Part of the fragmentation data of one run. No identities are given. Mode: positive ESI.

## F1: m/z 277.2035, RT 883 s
Medium (5-20%): m/z 67.0545, 69.0721, 77.0373, 91.0533, 94.0734, 97.1075, 109.0988, 119.0865, 122.1051, 133.1016, 149.1312
Strong (20-50%): m/z 81.0681, 95.0852, 107.0871, 121.1029, 135.1169
Very strong (50-100%): m/z 79.0538, 93.0694

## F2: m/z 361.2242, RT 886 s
Medium (5-20%): m/z 109.0998, 123.1140, 186.0994, 187.1106, 214.1298, 228.1452
Strong (20-50%): m/z 69.0693, 159.0798, 161.0944, 171.0808, 175.1104, 185.0952, 199.1108, 201.1269, 227.1417, 283.2029
Very strong (50-100%): m/z 173.0947, 213.1283

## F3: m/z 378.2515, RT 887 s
Medium (5-20%): m/z 69.0688, 174.0990, 185.0945, 187.1106, 228.1475, 241.1585
Strong (20-50%): m/z 109.1005, 159.0808, 161.0941, 171.0809, 175.1109, 199.1112, 201.1267, 227.1453, 284.2085
Very strong (50-100%): m/z 173.0955, 213.1276, 283.2046

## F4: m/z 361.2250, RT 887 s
Medium (5-20%): m/z 81.0684, 95.0832, 174.1008, 214.1352
Strong (20-50%): m/z 69.0698, 109.1005, 159.0792, 171.0808, 175.1100, 185.0967, 187.1100, 201.1283, 227.1432
Very strong (50-100%): m/z 161.0952, 173.0952, 199.1125, 213.1280, 283.2070

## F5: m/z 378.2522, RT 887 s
Medium (5-20%): m/z 69.0692, 109.0989, 123.1158, 174.0986
Strong (20-50%): m/z 95.0837, 159.0821, 161.0952, 171.0795, 175.1117, 185.0940, 187.1104, 199.1107, 201.1249, 227.1424, 284.2047
Very strong (50-100%): m/z 173.0947, 213.1271, 283.2041

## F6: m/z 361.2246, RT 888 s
Medium (5-20%): m/z 147.0797, 200.1162, 214.1309
Strong (20-50%): m/z 69.0687, 95.0860, 109.1018, 171.0805, 175.1112, 187.1098, 199.1104, 201.1295, 283.2038
Very strong (50-100%): m/z 159.0795, 161.0955, 173.0956, 185.0955, 213.1273, 227.1429

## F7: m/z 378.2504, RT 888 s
Medium (5-20%): m/z 123.1172, 162.1024, 187.1119, 241.1589
Strong (20-50%): m/z 69.0673, 109.1006, 159.0798, 171.0797, 175.1101, 185.0940, 199.1102, 201.1278, 227.1394, 284.2065
Very strong (50-100%): m/z 161.0950, 173.0964, 213.1258, 283.2071

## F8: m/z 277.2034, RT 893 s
Medium (5-20%): m/z 67.0535, 69.0682, 77.0380, 83.0834, 91.0565, 94.0748, 95.0866, 108.0868, 109.1024, 119.0863, 149.1319
Strong (20-50%): m/z 81.0703, 105.0663, 107.0850, 121.1008, 135.1181
Very strong (50-100%): m/z 79.0537, 93.0699

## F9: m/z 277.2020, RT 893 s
Medium (5-20%): m/z 69.0694, 77.0361, 94.0722, 97.1013, 105.0685, 109.1002, 119.0838, 133.1061, 149.1288
Strong (20-50%): m/z 67.0530, 81.0697, 91.0536, 95.0858, 121.1019, 135.1156
Very strong (50-100%): m/z 79.0531, 93.0695, 107.0857

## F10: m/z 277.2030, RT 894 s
Medium (5-20%): m/z 69.0686, 77.0380, 80.0549, 81.0698, 83.0849, 94.0734, 105.0693, 109.1002, 119.0883, 133.0989
Strong (20-50%): m/z 67.0537, 91.0544, 95.0856, 107.0850, 121.1011, 135.1170
Very strong (50-100%): m/z 79.0538, 93.0693

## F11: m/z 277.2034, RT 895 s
Medium (5-20%): m/z 67.0555, 69.0724, 71.0475, 77.0373, 80.0573, 83.0830, 95.0847, 105.0679, 109.0995, 119.0836, 133.0999
Strong (20-50%): m/z 81.0697, 91.0530, 107.0855, 121.1025, 135.1164
Very strong (50-100%): m/z 79.0535, 93.0700

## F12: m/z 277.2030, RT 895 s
Medium (5-20%): m/z 69.0692, 77.0384, 80.0574, 95.0860, 105.0707, 108.0881, 109.1014, 119.0837, 133.1003, 149.1306
Strong (20-50%): m/z 67.0539, 81.0696, 91.0542, 121.1001, 135.1153
Very strong (50-100%): m/z 79.0539, 93.0700, 107.0839

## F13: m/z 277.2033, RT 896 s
Medium (5-20%): m/z 67.0538, 69.0715, 77.0378, 83.0847, 94.0746, 95.0855, 105.0716, 109.1004, 119.0842, 133.1006, 149.1325
Strong (20-50%): m/z 81.0680, 91.0551, 107.0864, 121.0997, 135.1166
Very strong (50-100%): m/z 79.0534, 93.0695

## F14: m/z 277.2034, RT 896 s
Weak (0-5%): m/z 149.1287
Medium (5-20%): m/z 67.0533, 69.0673, 77.0390, 80.0555, 81.0702, 94.0717, 105.0704, 109.1015, 133.1016, 147.1158
Strong (20-50%): m/z 91.0536, 95.0845, 107.0850, 121.1005, 135.1160
Very strong (50-100%): m/z 79.0536, 93.0691

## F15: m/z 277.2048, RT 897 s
Medium (5-20%): m/z 69.0693, 77.0378, 80.0563, 94.0729, 95.0854, 105.0675, 109.1003, 119.0839, 133.1018, 149.1302
Strong (20-50%): m/z 67.0531, 81.0684, 91.0555, 121.1005, 135.1163
Very strong (50-100%): m/z 79.0531, 93.0702, 107.0851

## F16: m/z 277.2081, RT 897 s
Weak (0-5%): m/z 133.0991, 147.1189
Medium (5-20%): m/z 67.0545, 69.0686, 77.0384, 80.0556, 94.0734, 95.0847, 105.0697, 109.0988, 149.1294
Strong (20-50%): m/z 81.0671, 91.0538, 107.0851, 121.1001, 135.1157
Very strong (50-100%): m/z 79.0536, 93.0698

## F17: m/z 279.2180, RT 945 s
Medium (5-20%): m/z 68.0602, 69.0683, 71.0871, 79.0545, 82.0705, 96.0870, 99.0823, 107.0859, 110.1051, 111.0752, 121.0994, 147.0813, 156.0799
Strong (20-50%): m/z 93.0709, 109.0991
Very strong (50-100%): m/z 67.0541, 81.0692, 95.0848

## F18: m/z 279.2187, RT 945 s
Medium (5-20%): m/z 71.0460, 79.0543, 82.0736, 91.0515, 93.0693, 96.0917, 105.0704, 107.0832, 119.0882, 121.1001, 123.1169, 135.1222, 159.1127, 199.1193
Strong (20-50%): m/z 109.1020
Very strong (50-100%): m/z 67.0543, 81.0696, 95.0858

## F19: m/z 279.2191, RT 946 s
Weak (0-5%): m/z 119.0836, 135.1137, 149.1308
Medium (5-20%): m/z 69.0699, 79.0532, 82.0704, 93.0697, 96.0852, 107.0860, 109.1013, 121.0994, 123.1172, 131.0858, 147.1108, 173.1294
Very strong (50-100%): m/z 67.0534, 81.0696, 95.0847

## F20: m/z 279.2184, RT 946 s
Medium (5-20%): m/z 69.0685, 79.0553, 82.0754, 83.0847, 93.0674, 96.0875, 105.0700, 107.0859, 110.1056, 123.1131, 131.0862, 135.1117, 145.1024, 149.0935
Strong (20-50%): m/z 109.1001
Very strong (50-100%): m/z 67.0541, 81.0695, 95.0853

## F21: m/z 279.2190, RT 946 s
Weak (0-5%): m/z 97.0986, 110.1037, 137.1267, 147.0781, 149.1334
Medium (5-20%): m/z 69.0684, 79.0529, 82.0728, 93.0703, 105.0695, 107.0855, 109.1007, 121.0984, 123.1181, 135.1163
Very strong (50-100%): m/z 67.0541, 81.0697, 95.0850

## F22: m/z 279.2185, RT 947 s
Weak (0-5%): m/z 65.0380, 69.0666, 91.0523, 119.0890, 137.1316
Medium (5-20%): m/z 79.0536, 82.0739, 83.0832, 93.0697, 96.0877, 107.0867, 109.1021, 121.1015, 123.1153, 131.0850
Very strong (50-100%): m/z 67.0535, 81.0692, 95.0850

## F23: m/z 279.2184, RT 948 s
Weak (0-5%): m/z 68.0557, 71.0466
Medium (5-20%): m/z 69.0703, 79.0526, 82.0723, 83.0868, 91.0599, 93.0699, 96.0876, 107.0868, 109.1022, 121.0970, 123.1166, 133.1066, 135.1168
Very strong (50-100%): m/z 67.0535, 81.0692, 95.0851

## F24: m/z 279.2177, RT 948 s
Medium (5-20%): m/z 65.0352, 68.0561, 69.0680, 79.0541, 82.0729, 83.0848, 96.0864, 107.0826, 109.1001, 119.0852, 123.1196, 131.0839, 135.1165, 137.1331
Strong (20-50%): m/z 93.0707
Very strong (50-100%): m/z 67.0536, 81.0693, 95.0847

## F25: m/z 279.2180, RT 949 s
Weak (0-5%): m/z 108.0892, 135.1316
Medium (5-20%): m/z 68.0582, 69.0686, 79.0522, 83.0862, 91.0534, 93.0698, 96.0876, 107.0841, 121.1000, 123.1165, 131.0828, 149.1292
Strong (20-50%): m/z 109.0998
Very strong (50-100%): m/z 67.0547, 81.0690, 95.0847

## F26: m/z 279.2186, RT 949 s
Weak (0-5%): m/z 135.1173
Medium (5-20%): m/z 68.0566, 79.0536, 82.0728, 83.0866, 93.0690, 96.0867, 105.0708, 107.0853, 119.0829, 121.1015, 123.1154, 149.1338, 173.1301
Strong (20-50%): m/z 109.0999
Very strong (50-100%): m/z 67.0540, 81.0691, 95.0846

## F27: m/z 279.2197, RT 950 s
Weak (0-5%): m/z 83.0839, 97.0974, 105.0698, 123.1199, 149.0983
Medium (5-20%): m/z 69.0678, 79.0524, 82.0724, 93.0705, 107.0838, 123.0843, 131.0840, 135.1173, 149.1314
Strong (20-50%): m/z 109.1003
Very strong (50-100%): m/z 67.0537, 81.0688, 95.0850

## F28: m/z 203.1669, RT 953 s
Medium (5-20%): m/z 67.0549, 79.0549, 106.0727, 109.1026, 120.0857, 121.0990, 123.1187, 131.0830, 161.1282
Strong (20-50%): m/z 81.0692, 91.0527, 93.0703, 95.0850, 107.0836, 119.0857, 133.1011, 147.1168
Very strong (50-100%): m/z 105.0694

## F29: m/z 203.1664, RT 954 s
Medium (5-20%): m/z 67.0553, 79.0532, 106.0717, 109.1016, 121.1009, 135.1164, 145.1005, 161.1315
Strong (20-50%): m/z 69.0688, 81.0697, 91.0542, 93.0688, 95.0867, 107.0855, 133.1005
Very strong (50-100%): m/z 105.0697, 119.0847, 147.1159

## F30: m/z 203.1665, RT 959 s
Medium (5-20%): m/z 67.0543, 69.0692, 79.0535, 106.0747, 107.0857, 109.1011, 121.0997, 145.1002, 148.1200, 161.1322
Strong (20-50%): m/z 81.0695, 91.0539, 93.0705, 95.0851, 119.0855, 133.1006
Very strong (50-100%): m/z 105.0692, 147.1157

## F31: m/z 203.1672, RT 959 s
Medium (5-20%): m/z 67.0538, 69.0694, 79.0534, 106.0731, 107.0843, 121.1007, 131.0841, 145.1003, 161.1311
Strong (20-50%): m/z 81.0699, 91.0538, 93.0702, 95.0853, 109.1005, 133.1010
Very strong (50-100%): m/z 105.0696, 119.0853, 147.1160

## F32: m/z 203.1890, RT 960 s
Medium (5-20%): m/z 67.0537, 69.0692, 79.0532, 106.0734, 121.1013, 131.0846, 145.0999, 161.1326
Strong (20-50%): m/z 81.0687, 91.0538, 93.0698, 95.0850, 107.0852, 109.1006, 133.1007
Very strong (50-100%): m/z 105.0691, 119.0851, 147.1164

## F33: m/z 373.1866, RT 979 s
Medium (5-20%): m/z 67.0530, 83.0788, 110.1016, 111.1149, 159.0787, 187.0722, 199.1468, 201.0786, 203.0845, 229.0794, 243.0880, 314.1875
Strong (20-50%): m/z 205.0848, 313.1845
Very strong (50-100%): m/z 109.1004

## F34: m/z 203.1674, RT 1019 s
Weak (0-5%): m/z 102.9424, 133.1076
Medium (5-20%): m/z 67.0535, 69.0676, 77.0383, 91.0534, 105.0705, 109.1028, 119.0867, 123.1178, 147.1145, 149.1322
Strong (20-50%): m/z 79.0527, 95.0846, 107.0849
Very strong (50-100%): m/z 81.0691, 93.0691, 121.1012

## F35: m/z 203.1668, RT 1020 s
Medium (5-20%): m/z 67.0519, 69.0700, 77.0391, 95.0886, 119.0856, 123.1161, 133.0989, 135.1146, 147.1136, 149.1299
Strong (20-50%): m/z 79.0525, 81.0697, 91.0540, 105.0710, 107.0858, 109.0981
Very strong (50-100%): m/z 93.0695, 121.1016

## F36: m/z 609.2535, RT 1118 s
Very strong (50-100%): m/z 176.1556

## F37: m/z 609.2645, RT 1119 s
Very strong (50-100%): m/z 609.2726

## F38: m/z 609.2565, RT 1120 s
Weak (0-5%): m/z 482.6822
Very strong (50-100%): m/z 609.2655

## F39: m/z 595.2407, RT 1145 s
Very strong (50-100%): m/z 192.1092, 577.3688

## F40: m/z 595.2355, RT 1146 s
Very strong (50-100%): m/z 133.0987, 161.1436, 513.1301

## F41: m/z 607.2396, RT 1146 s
Very strong (50-100%): m/z 547.2908, 548.2338

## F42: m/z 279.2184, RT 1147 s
Medium (5-20%): m/z 68.0779, 69.0684, 79.0514, 80.0612, 82.0723, 105.0782, 107.0829, 111.1172, 119.0873, 121.1003, 131.0806, 137.1275, 147.1090
Strong (20-50%): m/z 123.1155
Very strong (50-100%): m/z 67.0542, 81.0692, 95.0855, 109.1000

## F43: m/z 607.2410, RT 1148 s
Strong (20-50%): m/z 202.1463, 547.4299, 579.2698, 580.2463, 580.3193
Very strong (50-100%): m/z 547.2203, 547.2815

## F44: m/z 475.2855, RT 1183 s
Weak (0-5%): m/z 117.0274
Medium (5-20%): m/z 145.0268, 178.0565, 327.1242
Very strong (50-100%): m/z 177.0534

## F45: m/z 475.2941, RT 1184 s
Weak (0-5%): m/z 83.0831, 135.1028
Medium (5-20%): m/z 145.0267, 178.0623
Very strong (50-100%): m/z 177.0542

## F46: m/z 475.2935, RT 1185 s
Weak (0-5%): m/z 179.0587
Medium (5-20%): m/z 145.0278, 178.0580, 434.4954
Very strong (50-100%): m/z 177.0539

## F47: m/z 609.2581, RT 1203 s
Strong (20-50%): m/z 483.3104, 531.2178, 531.3953, 607.2831
Very strong (50-100%): m/z 559.2139, 591.2589, 592.2691

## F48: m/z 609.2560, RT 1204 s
Strong (20-50%): m/z 468.1921, 550.2548, 559.2314
Very strong (50-100%): m/z 591.2638

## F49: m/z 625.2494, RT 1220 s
Strong (20-50%): m/z 448.2199, 466.2267, 504.2748, 522.1899, 522.3268, 539.2823, 566.2246, 567.2782, 581.3281, 582.2749, 607.2505
Very strong (50-100%): m/z 538.2562, 565.2312, 608.2663

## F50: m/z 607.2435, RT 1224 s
Weak (0-5%): m/z 369.3852, 552.0018
Medium (5-20%): m/z 293.2105, 547.2226
Very strong (50-100%): m/z 607.2496

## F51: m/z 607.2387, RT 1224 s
Strong (20-50%): m/z 259.2169, 499.8316
Very strong (50-100%): m/z 547.2251

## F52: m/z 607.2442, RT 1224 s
Medium (5-20%): m/z 547.2303
Very strong (50-100%): m/z 607.2502

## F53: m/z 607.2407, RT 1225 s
Very strong (50-100%): m/z 547.2435, 548.2358

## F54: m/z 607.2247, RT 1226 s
Very strong (50-100%): m/z 235.1679, 538.1221, 547.2473, 548.3089, 551.7332, 575.3867, 591.3350

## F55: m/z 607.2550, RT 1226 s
Medium (5-20%): m/z 175.1185, 372.7069, 548.2384, 604.0355
Very strong (50-100%): m/z 607.2564

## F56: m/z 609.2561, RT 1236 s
Medium (5-20%): m/z 173.0582, 480.8126
Strong (20-50%): m/z 592.2414, 592.2868
Very strong (50-100%): m/z 591.2587

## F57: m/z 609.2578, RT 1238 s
Weak (0-5%): m/z 407.4636, 480.2938, 536.2222, 591.4795
Medium (5-20%): m/z 328.2152, 422.5117, 531.2352, 532.2351, 549.2386, 550.2331, 550.3026, 559.2397, 568.4456, 577.2418, 593.2615, 599.2668
Very strong (50-100%): m/z 591.2608, 592.2595

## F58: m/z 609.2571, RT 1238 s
Medium (5-20%): m/z 531.2394, 532.2529, 549.2706, 559.2378, 593.2599
Strong (20-50%): m/z 592.2759
Very strong (50-100%): m/z 591.2639

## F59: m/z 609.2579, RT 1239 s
Weak (0-5%): m/z 550.2308
Medium (5-20%): m/z 531.2433, 532.2511, 549.2444, 559.2285, 593.2590
Strong (20-50%): m/z 592.2572
Very strong (50-100%): m/z 591.2589

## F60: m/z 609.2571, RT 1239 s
Weak (0-5%): m/z 549.2386, 560.2164, 560.2786
Medium (5-20%): m/z 531.2385, 559.2415, 577.2416, 593.2664
Strong (20-50%): m/z 592.2567
Very strong (50-100%): m/z 591.2576

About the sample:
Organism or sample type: Eremophila conferta
Acquired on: micrOTOF-Q II
Preparation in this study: Leaf material extracted (weight normalised), 50% acetonitrile extract, LC-MS/MS on micrOTOF-Q II, used for feature-based molecular networking.
Study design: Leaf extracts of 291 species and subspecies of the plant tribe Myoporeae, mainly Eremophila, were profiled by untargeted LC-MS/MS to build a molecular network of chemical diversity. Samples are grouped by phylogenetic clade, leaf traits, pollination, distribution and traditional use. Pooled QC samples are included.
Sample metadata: setting: eremean; phylogenetic clade: h10; material: leaf extract
Data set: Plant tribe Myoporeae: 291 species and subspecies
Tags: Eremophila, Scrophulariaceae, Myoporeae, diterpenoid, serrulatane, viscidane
